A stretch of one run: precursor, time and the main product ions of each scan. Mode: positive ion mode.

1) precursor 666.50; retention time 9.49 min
 m/z (Th)     Abund
   221.64        52
   404.44        58
   476.86        43
   530.91        21
   555.09        55
   601.13       100
   648.04        19
   649.07        51
   666.73        37

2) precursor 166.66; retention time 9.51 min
 m/z (Th)     Abund
    83.79         1
   106.68         2
   108.78         4
   119.76         4
   120.66         4
   122.99         2
   124.66         2
   134.57         2
   138.79         8
   148.78        38
   149.68         7
   164.12         1
   166.84       100

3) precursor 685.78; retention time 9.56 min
 m/z (Th)     Abund
   238.50         3
   284.79         3
   354.82        10
   355.83         6
   357.85         5
   358.56        16
   359.49        19
   360.56         9
   373.42         2
   428.81        52
   429.78       100
   430.77        15
   444.90         4
   445.82         4
   461.09         4
   667.59         3

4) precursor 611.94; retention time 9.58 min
 m/z (Th)     Abund
   238.43         7
   239.53         3
   240.40         3
   266.86         3
   269.95         4
   284.52        11
   285.43         4
   286.60        13
   298.33        12
   300.69        12
   317.77         3
   354.82        63
   355.78        49
   356.73       100
   370.17         6
   370.91         2
   371.70        15
   372.61        21
   373.60         6
   374.54         5
   386.19        12
   387.59        12
   388.42         9
   416.89         3
   485.49         3
   490.68         2
   499.50         5
   578.51        12
   593.53         5
   594.59         4
   609.79         4
   611.79        12

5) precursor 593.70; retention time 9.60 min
 m/z (Th)     Abund
   399.91         8
   421.77        14
   423.74        31
   452.42        45
   466.48        35
   479.31        16
   480.56        85
   517.09       100
   534.85        30
   542.82        15
   544.67        24
   548.59        19
   562.71        97
   563.55        43
   574.83        22
   578.29        73
   594.07        48

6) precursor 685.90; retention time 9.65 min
 m/z (Th)     Abund
   238.54         3
   298.58         3
   354.77         7
   355.86         6
   356.93         3
   358.50        15
   359.58        13
   360.49        15
   372.71         3
   373.55         2
   428.76        69
   429.81       100
   430.83        34
   445.92         8
   460.30         3
   461.60         3
   489.80         2
   651.61         2
   667.63         6
   684.18         5

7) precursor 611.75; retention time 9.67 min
 m/z (Th)     Abund
   238.71         8
   284.50         6
   298.39         9
   354.85        91
   355.79       100
   356.79        13
   370.98        11
   371.81        24
   373.34         3
   381.42         3
   386.37         9
   387.38        16
   489.70         4
   577.59        14
   593.50        27
   610.05         3
   612.11         3

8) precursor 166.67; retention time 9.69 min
 m/z (Th)     Abund
   118.96         3
   119.87        45
   120.84        27
   123.12         3
   124.80         4
   138.80         7
   148.80        57
   149.90         7
   165.01        14
   166.90       100

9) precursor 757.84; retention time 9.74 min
 m/z (Th)     Abund
   266.74         8
   268.60         5
   282.41        13
   284.54         5
   296.49         6
   297.59         7
   298.46       100
   312.60         5
   354.71         9
   357.83        14
   358.51        15
   372.51         3
   414.71         7
   428.72        42
   460.26         6
   502.76        51
   534.31         4
   740.06         3

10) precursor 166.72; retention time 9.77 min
 m/z (Th)     Abund
   103.90         2
   106.87         3
   108.64         3
   112.76         2
   119.81         5
   120.86         4
   138.77        14
   148.07         6
   148.85        46
   166.88       100

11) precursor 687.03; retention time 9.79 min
 m/z (Th)     Abund
   225.85         3
   270.87         3
   298.11         2
   300.56         3
   354.84         8
   356.05         5
   356.96        11
   357.91         3
   358.53        22
   359.72        29
   360.56        25
   361.54         5
   372.99         4
   374.04         3
   389.54         3
   428.75        33
   429.75        43
   430.77       100
   431.75        51
   444.81         6
   446.62         4
   460.51         4
   462.79         5
   463.60         4
   652.47         3
   668.49         8
   686.98         6

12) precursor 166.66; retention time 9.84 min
 m/z (Th)     Abund
    83.75         4
    95.04         2
    96.76         3
   106.86        11
   108.93         4
   112.82         3
   119.85         8
   120.98         9
   138.77        12
   147.96         9
   148.80        79
   149.67         8
   166.89       100

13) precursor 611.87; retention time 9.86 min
 m/z (Th)     Abund
   238.33        10
   239.29         6
   239.99         3
   242.81         3
   284.47         9
   286.68         6
   298.52        15
   299.93         8
   332.17         7
   354.74        91
   355.81       100
   356.77        54
   370.38         4
   371.59        18
   372.42        21
   373.61         6
   374.29         7
   386.22         8
   387.22        11
   388.37         5
   409.90         5
   476.53         3
   488.84         5
   489.71         3
   577.22         4
   577.83         9
   578.73         3
   593.60        19
   594.55         3
   611.97         8

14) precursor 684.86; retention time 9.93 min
 m/z (Th)     Abund
   268.21         3
   284.72         3
   354.72        13
   355.80         4
   358.43        33
   359.39         8
   428.77       100
   429.76        32
   444.85         3
   446.33         4
   460.32         5
   461.38         3
   666.55         3
   683.06         4

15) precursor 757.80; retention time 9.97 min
 m/z (Th)     Abund
   238.32         2
   266.79         8
   268.70         3
   282.48         3
   284.73         2
   296.83         8
   297.69         8
   298.46       100
   300.65         2
   330.24         2
   341.58         3
   342.50         4
   344.47         8
   354.75         7
   358.39        28
   390.01         3
   414.77         9
   428.72        41
   444.62         3
   502.68        58

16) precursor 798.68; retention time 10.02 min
 m/z (Th)     Abund
   236.93        30
   302.48         9
   427.83         9
   443.93        15
   473.48         6
   504.04        12
   515.93        46
   532.11         8
   589.73        17
   590.82        19
   722.34         6
   722.98         6
   727.35        41
   736.00        32
   737.55         4
   738.90       100
   761.79        35

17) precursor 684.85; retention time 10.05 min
 m/z (Th)     Abund
   284.55         3
   342.19         2
   354.78        12
   355.66         4
   358.36        25
   359.47         9
   428.74       100
   429.77        25
   444.80         4
   460.43         5
   666.69         2

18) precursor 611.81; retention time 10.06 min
 m/z (Th)     Abund
   238.42         7
   266.72         3
   268.74         4
   284.39         9
   298.49        10
   300.50         5
   354.82        75
   355.79       100
   356.82        28
   370.59         6
   371.59        10
   372.74        12
   373.62        14
   374.52         5
   386.72        14
   387.69         6
   414.90         3
   451.26         3
   577.69        18
   593.49        17
   609.80         4
   611.51         5

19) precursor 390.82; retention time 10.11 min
 m/z (Th)     Abund
   112.49         6
   148.89       100
   162.84         3
   166.69        48
   259.67         5
   260.43        18
   278.05         3
   278.66        66

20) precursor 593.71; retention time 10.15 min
 m/z (Th)     Abund
   350.73        39
   385.80        10
   390.93        44
   404.57        11
   448.79        19
   462.56        46
   466.66        76
   480.78        55
   490.10        32
   507.79        63
   552.80        41
   560.75        18
   563.63       100
   576.46        61
   577.50        26
   578.74        29
   584.35        54

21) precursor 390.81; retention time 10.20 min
 m/z (Th)     Abund
   112.51         4
   148.87       100
   162.84         3
   166.64        45
   180.49         3
   259.55         4
   260.30        14
   277.76         2
   278.65        69

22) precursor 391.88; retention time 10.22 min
 m/z (Th)     Abund
   112.49         5
   148.89        84
   166.66        36
   258.67         3
   260.28        43
   278.62       100
   279.62         2

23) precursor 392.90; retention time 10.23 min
 m/z (Th)     Abund
   112.49         7
   113.76         2
   148.85        84
   149.85        49
   150.77         4
   166.70        45
   167.70        18
   168.72         3
   258.66         2
   259.50         3
   260.38        29
   261.40        41
   262.45         3
   278.68        42
   279.67       100
   280.67        19

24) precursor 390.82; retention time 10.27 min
 m/z (Th)     Abund
   112.00         4
   112.68         3
   148.87       100
   166.61        55
   180.69         3
   260.32        21
   278.59        82

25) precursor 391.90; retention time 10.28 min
 m/z (Th)     Abund
   112.58         6
   148.88        74
   166.67        36
   180.72         4
   258.97         4
   259.70         5
   260.42        50
   278.62       100
   279.64         2

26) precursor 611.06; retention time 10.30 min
 m/z (Th)     Abund
   238.47         5
   239.46         2
   269.74         3
   284.79         6
   285.63         5
   297.91         3
   298.56         9
   299.46        15
   354.18         3
   354.82        78
   355.77       100
   370.70         9
   371.68        14
   372.33         7
   373.48        11
   386.44        11
   387.52        12
   415.91         3
   576.64         2
   577.62         6
   592.80         3
   593.69         5
   609.22         5
   610.82        27

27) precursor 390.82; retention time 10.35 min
 m/z (Th)     Abund
   112.45         3
   148.87       100
   166.63        62
   180.62         4
   259.61         3
   260.42        24
   277.99         4
   278.65        75

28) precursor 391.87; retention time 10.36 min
 m/z (Th)     Abund
   112.57         5
   148.87        79
   166.66        29
   180.75         3
   258.01         3
   259.35         5
   260.38        49
   276.96         2
   278.60       100

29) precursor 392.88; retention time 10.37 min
 m/z (Th)     Abund
   112.48        10
   113.48         4
   148.87        73
   149.88        33
   166.67        48
   167.72        17
   168.74         3
   256.26         3
   259.79         9
   260.77        40
   261.47        33
   278.03         5
   278.79        38
   279.69       100
   280.80         7

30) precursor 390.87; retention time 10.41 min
 m/z (Th)     Abund
   112.56         5
   148.86       100
   162.82         3
   166.65        52
   259.25         3
   260.41        22
   278.62        74

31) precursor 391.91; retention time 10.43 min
 m/z (Th)     Abund
   112.46         5
   148.89        81
   166.64        33
   180.62         3
   259.18         7
   260.37        47
   278.63       100

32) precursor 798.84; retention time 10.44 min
 m/z (Th)     Abund
   311.30         6
   516.08        14
   553.34        11
   568.95         5
   586.08         8
   589.51         7
   619.70         8
   650.91        23
   658.95         9
   737.12        15
   738.01        26
   751.76         3
   754.05        25
   756.05         2
   767.98         2
   799.06       100

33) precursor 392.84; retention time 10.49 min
 m/z (Th)     Abund
   111.82         3
   112.58         9
   148.91        70
   149.89        35
   150.63         3
   162.85         4
   166.63        28
   167.65        17
   168.84         3
   180.48         2
   258.16         3
   259.19         3
   260.30        23
   261.43        33
   277.52         3
   278.67        55
   279.63       100
   280.79         4

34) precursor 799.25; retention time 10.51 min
 m/z (Th)     Abund
   303.60        21
   381.61        21
   456.88        18
   515.85        25
   538.28        11
   590.20        43
   590.82        11
   650.77        50
   670.00         5
   681.01         4
   690.55        14
   696.82        14
   723.00        20
   724.00         4
   736.64        18
   739.26       100
   740.23        48
   799.42         9

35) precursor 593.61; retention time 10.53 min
 m/z (Th)     Abund
   202.57        21
   304.65        48
   333.89        16
   387.23        64
   404.74         7
   434.70        32
   436.43        61
   440.63        60
   462.73        13
   463.87         9
   465.47       100
   466.50        42
   480.36        44
   507.35        11
   522.09        21
   534.15        40
   546.67        87
   560.76        19
   562.36        32
   564.37        67
   575.12        22
   577.76        47
   578.66        55
   592.08        27
   593.63        29

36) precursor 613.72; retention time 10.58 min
 m/z (Th)     Abund
   227.85         5
   285.72         6
   286.71         4
   298.46        10
   299.29        10
   300.17        10
   301.30         4
   354.08         7
   354.77         7
   355.78        69
   356.86       100
   357.78        88
   358.66         7
   361.63         8
   372.77        20
   373.80        19
   375.02         5
   386.58        11
   387.44        12
   388.04         6
   389.08        16
   389.81         8
   417.35        10
   500.66         7
   571.35         4
   579.64        14
   586.86         4
   594.25         4
   595.61        34
   611.81         4

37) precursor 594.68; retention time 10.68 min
 m/z (Th)     Abund
   326.08        21
   337.79         5
   377.69        15
   399.92        31
   422.82         6
   433.07        28
   453.01        18
   475.58        28
   481.51        14
   485.68        57
   524.46        17
   529.33       100
   530.92        14
   582.22        18
   594.46        58

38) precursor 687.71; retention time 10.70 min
 m/z (Th)     Abund
   238.78         2
   256.91         3
   285.10         8
   300.56         4
   313.35         3
   354.78         2
   355.71         9
   356.80         5
   357.77         4
   358.55        11
   359.44        17
   360.59        18
   361.44         7
   428.73        20
   429.84        63
   430.81        79
   431.77       100
   447.07         4
   447.79         3
   463.48         3
   492.02         2
   669.50         6

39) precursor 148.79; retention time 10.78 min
 m/z (Th)     Abund
   101.91         1
   103.70         1
   113.45         1
   130.30        12
   131.56         1
   148.85       100

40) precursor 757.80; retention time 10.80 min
 m/z (Th)     Abund
   238.70         2
   266.73         6
   282.48         9
   284.44         2
   297.63         4
   298.44       100
   312.52         8
   344.37         2
   354.69         3
   358.41        21
   372.51         6
   414.76         4
   428.79        25
   502.73        45

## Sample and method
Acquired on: LCQ Advantage
Treatment: taurolithocholic acid (TLCA)
Run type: medium control
Title: Biofilm inhibitor taurolithocholic acid alters colony morphology, specialized metabolism, and virulence of Pseudomonas aeruginosa
MassIVE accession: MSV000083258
